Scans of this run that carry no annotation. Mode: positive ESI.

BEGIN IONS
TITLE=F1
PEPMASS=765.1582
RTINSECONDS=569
223.0631 6
224.0665 2
225.0468 3
226.0490 1
227.0421 1
285.0105 2
286.0067 1
287.0043 1
297.0802 1
299.0620 6
300.0623 4
301.0597 4
302.0544 1
355.0687 6
356.0693 4
357.0671 4
358.0674 1
359.0227 1
360.0280 1
361.0249 1
371.0981 1
372.0973 1
373.0917 2
374.0890 1
429.0883 1
430.0898 1
431.0918 1
765.1576 100
END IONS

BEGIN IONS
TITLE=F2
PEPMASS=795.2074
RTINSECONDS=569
167.0563 3
223.0612 3
225.0493 2
237.0790 12
238.0810 7
239.0811 5
285.0097 2
287.0074 2
299.0602 9
300.0618 4
301.0593 5
303.0178 2
355.0695 10
356.0643 8
357.0648 7
358.0594 3
359.0291 6
360.0281 4
361.0251 5
362.0270 2
372.1051 2
373.0930 3
417.0308 2
429.0963 2
430.0887 2
431.0918 3
617.5081 2
795.2048 100
END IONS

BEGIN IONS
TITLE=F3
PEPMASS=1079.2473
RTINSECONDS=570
223.0634 5
225.0505 2
297.0775 2
299.0277 4
299.0634 6
300.0621 3
355.0014 2
355.0697 14
356.0732 10
357.0532 5
357.0780 6
358.0700 4
359.0194 4
360.9998 2
371.1006 8
372.0931 6
373.0578 3
373.1014 5
374.0629 3
374.1064 3
429.0381 2
429.0878 4
430.0848 3
431.0842 3
433.0765 3
447.1148 2
543.1250 3
1079.2484 100
END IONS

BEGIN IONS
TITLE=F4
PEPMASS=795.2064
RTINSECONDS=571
223.0609 4
225.0431 4
237.0816 16
238.0798 8
239.0777 8
285.0077 4
287.0106 4
299.0598 13
300.0729 6
301.0596 11
355.0654 9
356.0672 8
357.0693 11
358.0735 4
359.0317 9
360.0295 7
361.0247 9
371.1043 3
372.0962 3
373.0747 4
374.0829 3
375.0741 3
429.0873 3
430.0902 3
431.0894 5
617.5166 3
672.6316 3
795.2045 100
END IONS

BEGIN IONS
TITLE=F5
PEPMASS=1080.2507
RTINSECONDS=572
132.9906 4
226.9529 14
285.0116 4
294.9367 6
298.0854 4
299.0677 4
300.0580 7
301.0643 4
355.0500 7
355.0786 9
356.0656 8
357.0027 4
357.0689 9
359.0332 4
371.1061 8
372.0269 3
372.1050 6
373.0803 4
429.0922 5
430.0897 4
431.0818 5
447.0894 4
467.1055 6
542.1335 7
751.2022 4
1077.2357 4
1078.2274 5
1080.2529 100
END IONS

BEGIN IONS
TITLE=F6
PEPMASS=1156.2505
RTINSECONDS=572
101.0762 1
223.0567 3
224.0672 2
239.0967 2
294.9422 1
297.0851 1
299.0612 1
301.0715 2
355.0773 2
356.0739 2
357.0372 2
371.0921 1
415.0297 1
416.0483 2
419.9987 2
429.0762 2
431.0849 1
446.1168 2
475.9972 1
476.9975 1
489.0550 2
490.0284 1
491.0421 1
508.0485 1
563.0850 1
579.0999 2
639.1002 1
1156.2478 100
END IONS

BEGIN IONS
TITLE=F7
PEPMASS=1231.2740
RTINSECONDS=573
226.9569 8
239.0761 7
355.0672 10
356.0575 9
358.0709 8
359.0518 10
372.0634 5
373.0901 9
416.0089 6
429.0740 6
430.9120 8
489.0492 7
581.0826 6
675.1023 6
749.1547 6
896.9303 6
1229.0492 6
1229.1565 17
1229.2581 96
1229.5022 6
1231.2627 100
END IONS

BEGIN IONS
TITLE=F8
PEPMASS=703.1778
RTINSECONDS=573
153.0420 4
158.9716 8
173.8955 4
184.0715 20
223.0694 9
226.9471 17
285.0084 6
287.0150 9
293.0929 7
295.0838 6
299.0666 10
355.0684 17
356.0765 6
358.0049 4
359.0254 8
367.1077 5
369.1118 4
371.1176 4
373.0813 4
373.1067 5
645.3704 7
703.1759 100
END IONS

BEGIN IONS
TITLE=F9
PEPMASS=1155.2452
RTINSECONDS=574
223.0583 4
225.0379 3
226.9442 4
232.9151 2
299.0596 4
300.0604 3
352.8999 4
355.0567 5
359.0016 3
361.0295 3
372.1031 3
415.0369 9
416.0386 5
417.0176 3
418.9830 3
429.0789 3
447.0898 2
476.9981 2
490.0664 2
491.0621 6
508.1086 3
550.9938 3
564.0584 3
581.0701 3
585.6351 2
632.3333 3
690.9850 3
1155.2511 100
END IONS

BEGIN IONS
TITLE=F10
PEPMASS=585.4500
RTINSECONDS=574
135.0011 8
184.8916 6
488.5087 6
529.3501 6
529.3884 16
585.4470 100
END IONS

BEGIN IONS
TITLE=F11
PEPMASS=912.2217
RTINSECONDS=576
167.0553 63
223.0651 51
225.0428 29
239.0987 49
240.0996 25
285.0080 31
297.0790 18
299.0645 80
300.0598 24
355.0694 100
356.0716 68
357.0667 38
359.0240 64
361.0259 30
371.0995 33
373.0754 26
415.0140 25
416.0339 26
418.9930 52
419.9899 25
420.9867 19
429.0848 24
475.0051 54
476.0080 25
476.9953 18
489.0562 33
563.0757 22
637.0923 17
END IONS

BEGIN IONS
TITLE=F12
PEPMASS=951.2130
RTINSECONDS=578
211.0208 4
239.0944 3
285.0396 4
355.0721 3
359.0554 8
360.0532 2
433.0735 38
434.0748 15
435.0714 5
467.1001 30
468.1013 13
469.0995 8
507.0989 12
508.0957 4
509.0861 3
541.1185 100
542.1194 54
543.0312 2
543.1190 31
544.1174 9
545.1259 3
615.1376 21
616.1427 14
617.1401 10
618.1416 2
689.1497 3
END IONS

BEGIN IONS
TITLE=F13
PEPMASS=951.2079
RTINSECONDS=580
136.9991 2
167.0562 3
211.0203 7
285.0442 4
326.0640 3
355.0699 2
359.0554 9
433.0027 3
433.0742 42
434.0758 11
435.0739 6
467.1010 35
468.1008 15
469.0978 8
470.1023 2
507.0917 13
508.0905 5
509.0893 3
541.1187 100
542.0067 3
542.1210 44
543.1207 34
544.1208 12
615.1391 25
616.1397 11
617.1414 9
618.1366 2
689.1537 3
END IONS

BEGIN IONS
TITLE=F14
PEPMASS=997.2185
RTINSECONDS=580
285.0398 3
359.0563 9
360.0415 3
433.0729 45
434.0724 19
435.0676 9
467.0995 30
468.1030 10
469.1008 6
507.0938 19
508.0939 6
509.0955 5
541.1192 100
542.1225 46
543.1171 32
544.1201 8
615.1414 22
616.1365 11
617.1334 10
929.2293 58
930.0712 4
930.2314 56
931.2268 43
932.2277 23
933.2208 9
993.1865 11
994.1935 8
995.1862 5
END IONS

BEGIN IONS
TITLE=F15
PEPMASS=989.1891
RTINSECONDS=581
168.0592 2
226.9540 2
300.0575 4
301.0760 3
355.0684 4
356.0793 2
373.1013 2
429.0756 2
475.0060 2
491.0392 2
541.1030 2
541.1315 2
551.0042 2
639.5032 2
855.2115 2
929.0322 3
929.2269 70
930.0333 5
930.2234 63
931.2180 54
932.2236 28
933.0610 2
933.1146 3
933.2260 13
934.2089 4
987.1502 2
987.2057 2
989.1891 100
END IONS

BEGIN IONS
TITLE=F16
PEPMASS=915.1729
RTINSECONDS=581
158.9613 3
226.9520 6
228.9664 2
285.0081 2
299.0679 2
300.0571 2
311.2694 2
344.9661 2
420.9834 2
431.0841 2
639.4916 2
640.5008 2
915.1729 100
END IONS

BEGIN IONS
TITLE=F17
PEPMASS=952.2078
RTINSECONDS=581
211.0161 9
239.0938 5
290.0326 4
326.0576 7
355.0595 4
359.0524 10
433.0713 44
434.0692 12
435.0684 9
467.1014 37
468.0954 15
469.0965 17
470.1052 4
507.0833 12
508.0899 8
509.0897 8
541.1193 100
542.0397 8
542.1226 52
543.1165 47
544.1134 13
545.1053 7
615.1307 24
616.0825 6
616.1402 15
617.1238 11
618.1349 7
690.1515 4
END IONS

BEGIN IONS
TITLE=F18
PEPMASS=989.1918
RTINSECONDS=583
158.9631 3
216.9290 4
223.0639 3
243.9412 3
299.0304 4
331.2004 3
355.0672 4
357.0535 3
357.0803 3
359.0233 7
360.0329 6
372.1093 3
418.9904 3
419.9990 3
434.0450 3
541.1051 3
853.7028 4
856.1950 3
925.6438 3
929.0550 5
929.2252 33
930.0800 4
930.2264 40
931.2244 31
932.2284 15
933.2140 16
934.2178 5
989.1899 100
END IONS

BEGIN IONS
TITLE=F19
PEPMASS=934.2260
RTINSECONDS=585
273.0915 6
685.4396 3
867.7557 2
929.2183 2
930.0099 3
930.2227 57
931.2256 100
932.2267 79
934.2189 25
END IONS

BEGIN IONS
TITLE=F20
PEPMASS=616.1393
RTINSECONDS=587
167.0560 31
168.0573 16
239.0949 29
240.0978 16
241.0906 24
242.0948 8
285.0068 20
286.0157 10
287.0121 26
288.0076 10
299.0566 17
300.0600 15
301.0628 32
302.0592 15
303.0280 7
303.0536 9
304.0247 8
305.0190 12
346.9679 7
355.0695 17
356.0676 26
357.0658 38
358.0689 26
359.0692 11
420.9910 15
421.9482 7
421.9901 16
616.1393 100
END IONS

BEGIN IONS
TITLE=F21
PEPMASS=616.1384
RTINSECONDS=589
167.0562 32
168.0581 15
169.0545 24
239.0951 27
240.0963 26
241.0950 54
285.0114 20
286.0107 12
287.0044 28
288.0102 13
299.0508 21
300.0637 26
301.0608 36
302.0651 19
303.0273 12
305.0162 15
306.0160 11
346.9743 15
355.0661 13
356.0655 19
357.0652 34
358.0675 52
359.0556 22
420.9809 13
421.9650 12
421.9949 21
422.9934 11
616.1367 100
END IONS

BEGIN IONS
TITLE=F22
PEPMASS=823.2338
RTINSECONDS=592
167.0538 11
168.0577 5
169.0546 6
223.0631 8
225.0477 6
285.0003 5
299.0608 21
300.0624 15
301.0591 12
302.0601 5
355.0691 15
356.0724 21
357.0642 18
358.0680 5
359.0306 15
360.0331 11
361.0277 10
362.0381 4
372.0974 4
373.0960 7
375.0790 4
429.0849 8
430.0909 6
431.0816 4
685.4363 10
686.4370 10
688.6060 4
823.2310 100
END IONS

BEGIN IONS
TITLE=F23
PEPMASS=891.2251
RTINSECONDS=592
158.9596 21
167.0548 10
179.0470 14
226.9512 30
239.0878 15
253.0664 17
299.0564 15
327.0829 51
328.0806 17
355.0737 12
359.0220 23
401.1015 43
402.1166 11
467.0976 27
468.0817 10
469.0853 11
541.0964 39
541.1227 47
542.1138 24
543.1168 18
544.1069 9
823.1561 25
823.2338 100
824.2146 55
824.4888 9
824.6529 10
825.2319 67
826.2289 27
END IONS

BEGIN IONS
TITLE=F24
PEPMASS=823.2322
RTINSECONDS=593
167.0569 9
223.0672 4
224.0686 4
225.0361 4
225.0554 4
239.0926 5
285.0150 7
286.0117 5
287.0025 4
299.0608 14
300.0607 11
301.0567 13
355.0671 17
356.0674 11
357.0663 15
358.0567 3
359.0225 13
360.0283 9
361.0189 10
372.1021 5
373.0954 7
374.0820 5
429.0879 5
430.0803 4
431.0853 3
685.4250 8
686.4471 4
823.2336 100
END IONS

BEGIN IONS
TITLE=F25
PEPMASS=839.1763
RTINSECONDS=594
223.0621 23
224.0641 9
225.0546 13
226.0477 4
226.9516 6
227.0271 5
285.0034 12
299.0635 24
300.0585 9
301.0582 15
302.0538 6
303.0229 11
355.0705 28
356.0680 16
357.0000 4
357.0680 20
358.0654 4
359.0250 11
360.0222 8
361.0220 8
371.0990 7
372.1011 10
373.0823 9
429.0793 8
430.0974 7
431.0887 9
433.0850 4
839.1722 100
END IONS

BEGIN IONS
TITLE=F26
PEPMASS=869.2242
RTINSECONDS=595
167.0561 5
168.0545 3
223.0593 6
225.0426 3
237.0798 24
238.0804 7
239.0770 10
240.0746 3
285.0086 6
287.0113 3
299.0605 15
300.0588 9
301.0565 4
355.0688 22
356.0666 17
357.0658 14
358.0644 8
359.0221 12
360.0241 8
361.0269 7
362.0266 4
371.0907 5
373.0878 6
374.0747 3
430.0843 5
431.0843 4
432.0850 4
869.2222 100
END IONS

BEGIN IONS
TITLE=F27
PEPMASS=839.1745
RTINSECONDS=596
223.0659 13
224.0685 4
225.0489 6
226.0528 3
226.9437 2
227.0314 3
285.0072 5
287.0061 5
299.0602 13
300.0619 12
301.0586 9
355.0677 23
356.0219 4
356.0644 11
357.0656 17
358.0585 4
359.0227 9
360.0344 6
361.0227 5
371.0974 6
372.0947 4
373.0883 7
374.0872 3
429.0782 3
430.0924 4
431.0827 5
432.0835 3
839.1736 100
END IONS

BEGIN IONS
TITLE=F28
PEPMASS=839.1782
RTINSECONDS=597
223.0629 9
224.0650 4
225.0498 5
226.0435 1
226.9546 1
227.0361 1
285.0088 4
286.0093 3
297.0807 2
299.0587 11
300.0632 7
301.0588 6
302.0630 2
355.0685 15
356.0710 11
357.0667 10
358.0682 2
359.0257 5
360.0227 3
361.0287 4
371.1001 5
372.0974 3
373.0818 4
374.0881 1
375.0790 1
429.0853 2
430.0865 2
839.1768 100
END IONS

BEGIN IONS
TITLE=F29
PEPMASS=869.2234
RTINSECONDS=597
167.0564 7
223.0653 4
224.0642 3
225.0618 4
237.0448 5
237.0805 19
238.0795 8
239.0804 11
240.0775 3
285.0100 11
286.0007 4
287.0040 4
299.0602 13
300.0629 9
301.0550 8
303.0185 3
355.0629 21
356.0710 16
357.0641 12
358.0648 4
359.0207 10
360.0275 9
361.0284 5
371.0981 4
373.0719 7
417.0367 3
430.0881 3
869.2197 100
END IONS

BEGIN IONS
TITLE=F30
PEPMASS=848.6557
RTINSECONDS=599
184.0697 3
216.9203 4
226.9500 6
239.0990 4
299.0618 4
303.9779 4
355.0468 3
355.0755 5
356.0654 5
360.0226 3
844.1503 4
845.1439 4
845.1837 8
845.2422 3
847.1153 3
848.6557 100
END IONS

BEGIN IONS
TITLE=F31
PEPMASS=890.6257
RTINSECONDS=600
158.9619 3
164.9267 4
226.9440 9
239.0898 2
299.0523 2
355.0776 4
359.0146 4
489.0414 2
822.6392 100
823.1735 2
823.2296 3
823.5088 8
823.6376 55
824.4767 4
824.5363 3
824.6459 13
825.4881 3
825.6713 3
844.6082 3
845.6302 3
888.6246 2
END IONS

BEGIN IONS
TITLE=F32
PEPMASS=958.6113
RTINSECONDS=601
136.0066 2
158.9678 5
226.9472 12
348.9909 3
365.1765 3
544.2608 3
685.4379 3
754.8878 2
822.4152 3
822.6388 100
823.1353 2
823.1691 3
823.2345 5
823.4838 3
823.5421 5
823.6445 35
824.5261 4
824.6282 13
825.6548 4
826.4750 2
844.6085 5
893.7385 3
956.2579 3
END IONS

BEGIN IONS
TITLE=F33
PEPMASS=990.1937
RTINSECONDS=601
225.0389 3
226.9593 3
239.0905 2
287.0033 3
297.0954 2
299.0293 2
299.0626 3
355.0658 4
356.0679 5
359.0425 2
360.0287 3
361.0027 2
362.0324 3
416.0393 2
433.0368 5
491.0598 3
495.2066 2
822.4838 2
822.6442 10
823.6355 6
824.6056 3
824.6586 2
849.6261 5
853.6368 3
931.2078 2
985.7167 3
987.7402 3
990.1910 100
END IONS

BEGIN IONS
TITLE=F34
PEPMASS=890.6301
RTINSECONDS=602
167.0501 2
226.9480 5
299.0578 2
356.0342 2
359.0255 2
822.3710 2
822.6409 100
823.2066 3
823.6395 54
824.4908 4
824.5856 3
824.6453 21
825.2256 3
825.6600 5
844.6386 3
END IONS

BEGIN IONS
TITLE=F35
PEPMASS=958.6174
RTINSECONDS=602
167.0582 4
226.9384 3
239.0812 8
299.0626 3
299.1718 4
339.2935 3
355.0721 4
359.0294 3
546.0410 3
822.3256 3
822.4741 9
822.6387 100
823.3594 3
823.4277 5
823.4872 3
823.5687 17
823.6436 40
824.2376 4
824.4943 4
824.5901 9
824.6514 15
825.2219 4
893.7514 3
955.1589 3
955.2089 3
956.7969 4
END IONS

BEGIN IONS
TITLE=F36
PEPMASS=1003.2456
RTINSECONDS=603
167.0572 3
223.0627 5
225.0486 2
239.0961 2
285.0090 4
286.0085 2
297.0803 2
299.0606 9
300.0627 3
301.0588 3
355.0682 21
356.0687 11
357.0665 10
358.0627 3
359.0237 9
360.0275 5
361.0244 4
371.0994 10
372.0990 7
373.0869 5
374.0893 2
429.0860 9
430.0881 5
431.0818 4
445.1139 4
446.1164 2
447.1152 2
1003.2448 100
END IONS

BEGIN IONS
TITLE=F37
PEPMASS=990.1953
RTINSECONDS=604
167.0523 1
223.0637 1
225.0434 1
240.0906 1
299.0591 3
303.0527 1
344.9796 1
355.0475 2
356.0584 2
357.0734 1
358.0531 1
359.0299 1
359.9995 1
374.0807 1
375.0860 1
415.9994 1
420.0005 2
431.0520 1
475.0242 1
475.9860 2
549.9854 1
580.1168 1
822.6035 3
822.6423 4
823.6462 2
971.1785 1
988.1590 1
990.1948 100
END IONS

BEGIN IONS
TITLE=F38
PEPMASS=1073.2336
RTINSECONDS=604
433.0751 14
434.0757 5
435.0712 4
467.1015 23
468.0976 10
469.0993 7
507.0909 41
508.0938 15
509.0864 10
541.1185 100
542.1166 51
543.1158 34
544.1182 11
545.1272 6
581.1126 12
582.1092 8
583.1133 4
615.1375 28
616.1371 20
617.1334 10
689.1596 6
1003.2477 58
1004.2487 47
1005.0966 5
1005.2475 46
1006.2502 29
1007.2428 11
1008.2337 7
END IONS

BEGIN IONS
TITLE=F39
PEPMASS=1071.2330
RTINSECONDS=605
433.0711 11
434.0735 5
467.0998 24
468.0994 13
469.0909 5
507.0921 35
508.0465 4
508.0940 12
509.0892 10
541.1180 100
542.1182 47
543.1174 32
544.1176 10
581.1093 13
582.1133 5
583.1168 4
615.1382 28
616.1354 16
617.1325 12
618.1287 4
689.1525 5
1003.2440 57
1004.2466 49
1005.2443 45
1006.2406 22
1007.2393 10
1008.2396 3
1067.2145 3
END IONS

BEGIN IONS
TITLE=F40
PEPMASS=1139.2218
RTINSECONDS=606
467.0964 3
507.1011 4
508.0978 2
541.1121 11
542.1171 5
543.1129 4
615.1379 4
616.1212 2
1003.0829 6
1003.2447 100
1004.2456 85
1005.2474 80
1006.0471 2
1006.2458 44
1007.0609 2
1007.2376 19
1008.2544 6
END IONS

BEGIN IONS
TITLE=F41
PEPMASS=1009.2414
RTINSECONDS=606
1004.2468 9
1005.0277 3
1005.2397 91
1006.2441 100
1007.2398 64
1009.2422 13
END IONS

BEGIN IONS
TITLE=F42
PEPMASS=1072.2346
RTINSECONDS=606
433.0746 13
434.0764 5
467.1003 25
468.0987 12
469.0900 7
507.0905 32
508.0933 14
509.0912 10
510.0977 4
541.1182 100
542.1187 47
543.1182 31
544.1187 8
581.1110 13
582.1119 5
583.1115 6
615.1365 29
616.1399 17
617.1415 11
618.1384 5
689.1578 4
1003.2421 49
1004.0934 4
1004.2520 48
1005.2468 50
1006.2456 25
1007.2488 11
1008.2400 5
END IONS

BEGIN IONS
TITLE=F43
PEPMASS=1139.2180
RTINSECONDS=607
226.9468 2
433.0655 3
467.0609 4
467.0977 4
507.0813 7
508.0894 2
541.1149 16
542.1207 5
543.1143 5
615.1343 4
616.1422 4
1003.2460 99
1003.9845 3
1004.1082 9
1004.2473 100
1004.8888 3
1004.9635 3
1005.2440 94
1006.0976 4
1006.2490 47
1007.1048 3
1007.2482 13
1008.2361 8
1009.1918 2
END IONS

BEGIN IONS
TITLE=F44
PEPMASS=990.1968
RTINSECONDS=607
117.0732 2
167.0589 2
239.0871 3
240.0952 4
281.0357 3
299.0645 2
301.0558 2
319.0010 2
355.0568 3
356.0835 2
357.0533 4
373.0737 3
420.0076 3
420.9954 4
429.0976 2
431.0714 3
696.6201 2
822.6310 5
823.6643 3
824.6633 3
854.6807 4
974.7242 2
990.1945 100
END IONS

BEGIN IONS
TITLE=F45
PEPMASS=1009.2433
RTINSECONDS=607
1004.2449 9
1005.0434 4
1005.2430 85
1006.2429 100
1007.2415 65
1009.2410 14
END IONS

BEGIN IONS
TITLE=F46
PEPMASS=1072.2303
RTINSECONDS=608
226.9495 7
359.0327 4
433.0728 15
434.0771 5
467.1004 23
468.0939 12
469.0974 9
507.0943 34
508.0876 10
509.0880 17
541.1171 100
542.0350 5
542.1182 47
543.1205 31
544.1232 11
545.1208 7
581.1063 8
582.1154 5
583.1030 7
615.1360 24
616.1381 22
617.1364 8
689.1663 5
1003.2465 41
1004.2441 40
1005.2513 43
1006.2536 24
1007.2520 17
END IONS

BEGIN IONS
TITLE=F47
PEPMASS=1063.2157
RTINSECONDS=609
223.0647 6
224.0632 6
226.9487 12
239.0784 6
264.9685 5
299.0574 13
355.0526 16
356.0704 13
357.0692 8
359.0215 6
361.0221 6
420.0021 6
420.8634 5
429.0887 6
431.0753 5
490.0229 6
541.0804 8
657.1102 5
667.5231 5
1003.0192 6
1003.2486 67
1004.2521 46
1005.2406 61
1006.2531 26
1007.2252 9
1008.2355 6
1009.2557 6
1063.2162 100
END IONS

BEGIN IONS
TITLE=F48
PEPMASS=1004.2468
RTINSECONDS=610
158.9634 1
223.0628 2
226.9484 2
285.0086 2
299.0602 4
300.0708 1
301.0605 2
355.0657 7
356.0706 6
357.0655 5
358.0643 2
359.0253 3
360.0291 2
360.9828 1
361.0278 2
371.0939 3
372.1025 2
373.0953 2
374.0756 1
374.1026 1
375.0899 1
429.0842 1
430.0827 1
431.0811 3
445.1085 1
446.1186 1
447.1086 1
1004.2463 100
END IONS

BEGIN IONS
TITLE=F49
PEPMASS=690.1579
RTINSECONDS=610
167.0560 7
168.0579 3
169.0539 3
225.0437 7
226.0506 3
227.0384 5
228.0397 2
239.0930 7
240.0963 7
241.0900 6
299.0611 4
300.0588 3
301.0579 5
302.0529 3
355.0665 3
356.0669 4
357.0635 8
358.0642 6
359.0251 10
360.0219 10
361.0233 21
362.0287 11
363.0233 4
430.0826 5
431.0856 8
432.0840 6
433.0805 3
690.1550 100
END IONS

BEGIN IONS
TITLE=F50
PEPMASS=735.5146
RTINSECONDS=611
158.9602 4
184.0708 8
327.2149 9
349.2103 4
361.0424 7
394.1659 4
530.9442 4
665.5098 5
667.3498 6
667.4293 15
667.5236 100
668.5251 37
669.5315 16
691.5023 4
END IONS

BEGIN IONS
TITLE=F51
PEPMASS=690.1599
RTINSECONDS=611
167.0550 11
168.0572 4
169.0523 4
225.0433 8
226.0443 3
227.0406 5
239.0969 9
240.0968 7
241.0916 6
242.0838 3
286.0087 3
287.0076 3
300.0573 5
301.0566 5
355.0641 4
356.0630 4
357.0675 7
358.0603 7
359.0258 10
360.0309 9
361.0262 21
362.0246 13
363.0240 6
420.9978 3
430.0943 4
431.0847 10
432.0852 8
690.1579 100
END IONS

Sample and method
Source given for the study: animalia
MS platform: maXis
Preparation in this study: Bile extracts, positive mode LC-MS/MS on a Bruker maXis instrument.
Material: bile
Method: positive mode LC-MS/MS, maXis
Project: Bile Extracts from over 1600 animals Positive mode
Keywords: Bile Acids, Animals, Bile Salts
